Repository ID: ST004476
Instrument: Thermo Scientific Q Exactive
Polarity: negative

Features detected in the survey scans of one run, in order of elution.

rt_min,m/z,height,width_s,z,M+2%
5.94,256.947,2.6e5,10,-,-
5.94,137.996,2.2e5,14,-,-
5.94,258.964,1.9e5,7,-,-
5.94,355.919,1.6e5,8,-,-
5.94,353.157,1.6e5,6,-,-
5.94,650.853,1.5e5,5,-,-
5.94,588.833,1.5e5,10,-,-
5.94,338.929,1.5e5,6,-,-
5.94,552.894,1.3e5,6,-,-
5.94,532.924,1.3e5,7,-,-
5.94,328.900,1.2e5,5,-,-
5.94,356.922,1.1e5,5,-,-
5.94,688.809,1.1e5,7,-,-
5.94,338.969,1.0e5,10,-,-
5.94,187.001,7.1e4,7,-,-
5.94,604.865,6.5e4,7,-,-
5.95,746.850,2.0e5,5,-,-
5.95,219.006,7.8e4,7,-,-
5.95,650.872,6.7e4,4,-,-
5.95,164.072,5.8e4,6,-,-
5.96,744.852,3.5e5,5,-,-
5.96,97.977,2.6e5,3,-,-
5.96,508.885,1.2e5,3,-,-
5.96,842.829,1.2e5,6,-,-
5.96,150.002,1.1e5,3,-,-
5.96,145.968,9.1e4,6,-,-
5.96,844.828,6.4e4,5,-,-
5.97,550.878,4.9e5,8,-,-
5.97,158.970,4.4e5,16,-,-
5.97,354.924,3.9e5,8,-,-
5.97,119.017,3.1e5,3,-,-
5.97,506.888,2.8e5,6,-,-
5.97,212.957,1.5e5,10,-,-
5.98,356.941,3.8e5,6,-,-
5.98,648.873,3.6e5,5,-,-
5.98,434.948,3.1e5,8,-,-
5.98,648.855,2.5e5,7,-,-
5.98,159.998,2.5e5,10,-,-
5.98,686.811,2.2e5,7,1,-
5.98,552.875,1.6e5,5,-,-
